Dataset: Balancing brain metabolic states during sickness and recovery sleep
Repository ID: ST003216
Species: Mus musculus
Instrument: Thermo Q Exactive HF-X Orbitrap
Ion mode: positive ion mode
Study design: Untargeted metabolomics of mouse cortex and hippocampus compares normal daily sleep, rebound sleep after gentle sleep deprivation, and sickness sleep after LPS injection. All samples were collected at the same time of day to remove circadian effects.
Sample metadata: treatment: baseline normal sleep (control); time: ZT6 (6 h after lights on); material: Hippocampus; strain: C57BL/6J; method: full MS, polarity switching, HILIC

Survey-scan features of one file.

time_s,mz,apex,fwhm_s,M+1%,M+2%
974,398.769,5.2e5,10,-,-
974,422.814,5.0e5,8,-,-
974,492.691,4.5e5,9,-,-
974,460.769,4.2e5,10,-,-
974,252.049,4.1e5,20,-,-
974,522.770,4.0e5,9,-,-
974,574.637,3.2e5,15,-,-
974,624.724,3.1e5,6,-,-
975,254.881,9.7e5,24,-,-
975,356.777,6.4e5,9,-,-
975,278.829,5.6e5,11,-,-
975,232.040,5.4e5,17,-,-
976,232.841,4.8e6,11,-,-
976,338.831,3.9e6,10,4,27
976,276.831,2.0e6,10,-,-
976,238.875,1.5e6,10,-,-
976,180.871,1.3e6,10,-,-
976,140.917,1.1e6,12,-,-
976,292.836,9.5e5,19,-,-
976,330.792,5.3e5,17,-,-
976,440.785,4.7e5,9,-,-
976,98.926,4.4e5,12,-,-
976,318.783,4.4e5,11,-,-
976,552.655,3.9e5,11,-,-
976,240.873,3.4e5,10,-,-
978,370.753,2.6e6,11,-,-
978,376.787,2.1e6,10,-,-
978,452.699,1.6e6,10,-,-
978,438.788,1.4e6,10,-,-
978,234.840,1.2e6,10,-,-
978,638.700,1.2e6,9,9,42
978,372.751,1.1e6,10,-,-
978,414.743,9.0e5,11,-,-
978,476.743,8.4e5,12,-,-
978,538.744,8.2e5,9,-,-
978,454.697,7.4e5,11,-,-
978,378.785,7.3e5,10,-,-
978,590.611,4.4e5,11,-,-
978,416.741,4.0e5,11,-,-
978,738.656,3.8e5,9,-,-
978,614.655,3.2e5,10,-,-
978,776.611,3.1e5,9,-,-
978,478.741,3.1e5,11,-,-
978,540.742,2.9e5,10,-,-
979,508.665,6.2e5,10,-,-
979,514.699,5.4e5,11,-,-
979,676.656,5.3e5,10,37,74
979,576.699,5.0e5,11,36,62
980,243.980,8.8e5,18,-,-
980,176.879,4.6e5,13,-,-
980,277.094,3.9e5,30,-,-
980,592.609,3.5e5,9,-,-
981,114.066,5.0e6,13,-,-
981,290.838,4.4e6,19,-,-
981,132.102,2.8e6,90,-,-
981,146.165,6.7e5,45,-,-
981,198.923,4.4e5,18,-,-
981,504.662,3.4e5,14,-,-
982,135.101,3.1e6,42,-,-
982,124.097,2.5e6,92,5,-
983,366.750,9.0e5,17,-,-
984,390.794,7.3e5,18,-,-
984,490.751,6.4e5,17,-,-
984,590.707,3.3e5,15,-,-
984,368.748,3.1e5,16,-,-
984,690.663,3.1e5,15,-,-
985,328.794,1.9e6,17,-,-
985,422.716,3.9e5,16,-,-
987,350.776,5.9e5,8,-,-
987,406.742,3.7e5,11,-,-
988,542.714,7.2e5,9,-,-
988,506.756,3.4e5,9,-,-
988,642.670,3.0e5,9,-,-
989,312.820,1.1e6,9,-,-
989,504.758,1.0e6,9,-,-
989,526.740,7.0e5,8,-,-
989,680.722,3.4e5,8,-,-
989,176.966,2.9e5,12,-,-
990,274.864,2.2e6,10,-,-
990,466.802,1.6e6,8,-,-
990,488.784,9.0e5,8,-,-
990,468.800,3.4e5,8,-,-
990,702.704,3.1e5,8,-,-
991,642.766,6.6e5,8,-,-
991,664.748,5.3e5,8,-,-
991,296.846,4.1e5,11,-,-
991,510.766,3.3e5,8,-,-
991,430.844,3.1e5,11,-,-
992,428.846,2.2e6,11,-,-
992,450.828,1.4e6,10,-,-
992,472.810,5.0e5,11,-,-
993,236.909,3.4e6,16,-,-
993,626.792,9.0e5,10,-,-
993,604.810,7.6e5,12,-,-
993,780.773,3.2e5,11,-,-
994,390.890,2.2e6,41,-,-
994,648.774,4.2e5,10,-,-
994,802.756,3.5e5,9,-,-
994,786.782,3.1e5,19,-,-
996,412.872,2.4e6,23,-,-
997,610.818,6.3e5,19,-,-
998,220.935,1.7e6,33,-,-
998,588.836,1.3e6,27,-,-
998,434.854,9.0e5,16,-,-
998,258.891,7.1e5,15,-,-
998,418.880,3.5e5,23,-,-
998,242.917,3.1e5,19,-,-
999,396.898,1.6e6,50,-,-
999,176.989,4.5e5,25,-,-
1000,176.975,6.6e5,55,-,-
1000,234.077,2.8e5,35,-,-
1001,114.066,4.8e6,10,-,-
1001,566.854,9.0e5,62,-,-
1001,764.800,5.1e5,29,-,-
1002,176.967,6.0e5,17,-,-
1002,742.818,6.0e5,65,-,-
1003,104.070,4.4e6,28,-,-
1005,118.086,6.2e6,8,-,-
1005,217.998,3.0e6,21,-,-
1006,147.076,3.5e5,74,-,-
1007,572.862,1.1e6,59,-,-
1009,308.091,8.3e5,151,-,-
1010,104.070,4.3e6,5,-,-
1010,194.084,4.1e6,11,-,-
1010,217.998,3.7e6,29,-,-
1010,171.113,2.6e6,55,-,-
1010,176.966,5.3e5,29,-,-
1010,212.089,3.4e5,24,-,-
1016,217.107,2.7e6,247,-,-
1017,124.087,1.1e6,24,-,-
1017,748.827,5.1e5,51,-,-
1018,118.086,6.4e6,15,-,-
1018,104.070,4.4e6,10,-,-
1018,194.084,4.0e6,7,-,-
1020,114.066,4.3e6,15,-,-
1022,176.990,5.8e5,18,-,-
1022,176.951,4.7e5,24,-,-
1023,374.917,5.1e6,141,3,-
1023,214.927,5.0e6,29,-,-
1023,124.097,2.6e6,8,-,-
1023,136.062,2.5e6,44,-,-
1023,136.021,1.5e6,481,-,-
1023,98.984,1.2e6,20,-,-
1023,726.845,1.0e6,105,-,-
1023,176.966,5.8e5,25,-,-
1023,176.967,5.1e5,17,-,-
1024,143.107,1.3e6,186,-,-
1024,129.091,9.0e5,203,-,-
1024,220.182,3.2e5,42,-,-
1025,130.050,2.8e6,7,-,-
1027,124.087,9.1e5,8,-,-
1028,114.066,4.3e6,10,-,-
1029,550.880,2.8e6,143,4,-
1029,176.990,5.5e5,36,-,-
1031,122.081,2.4e6,6,-,-
1033,124.097,2.5e6,11,-,-
1034,149.023,6.4e6,65,-,-
1034,132.102,2.1e6,12,-,-
1036,194.085,3.6e6,10,-,-
1036,129.127,2.9e5,185,-,-
1037,104.071,4.4e6,6,-,-
1037,280.993,8.0e5,159,-,-
1038,114.066,4.1e6,5,-,-
1038,130.050,2.6e6,12,-,-
1038,177.974,8.6e5,153,-,-
1038,212.089,4.2e5,33,-,-
1038,352.922,3.0e5,32,-,-
1040,124.097,2.4e6,11,-,-
1040,574.826,4.2e5,118,-,-
1040,113.060,3.0e5,291,-,-
1043,176.967,6.3e5,10,-,-
1043,902.809,3.8e5,86,-,-
1044,194.084,4.6e6,37,-,-
1044,104.070,4.3e6,11,-,-
1044,217.998,3.7e6,46,3,-
1044,212.069,3.4e5,21,-,-
1046,135.101,2.6e6,14,-,-
1049,114.066,4.3e6,20,-,-
1049,122.081,2.5e6,23,-,-
1049,98.984,1.1e6,30,-,-
1051,132.102,2.5e6,26,-,-
1051,176.976,6.4e5,73,-,-
1051,212.090,3.8e5,32,-,-
1051,352.947,2.9e5,58,-,-
1054,352.924,3.0e5,37,-,-
1055,124.097,2.5e6,17,-,-
1055,124.087,7.6e5,16,-,-
1062,135.101,2.7e6,50,-,-
1063,114.066,4.1e6,10,-,-
1063,176.967,6.2e5,28,-,-
1064,104.070,4.3e6,17,-,-
1066,130.050,2.6e6,8,-,-
1067,136.021,1.3e6,70,-,-
1067,97.065,3.0e5,175,-,-
1068,86.060,1.1e6,5,-,-
1069,124.097,2.3e6,15,-,-
1071,86.060,1.2e6,12,7,-
1073,122.081,2.4e6,20,-,-
1075,98.984,1.1e6,38,-,-
1076,104.070,4.4e6,33,-,-
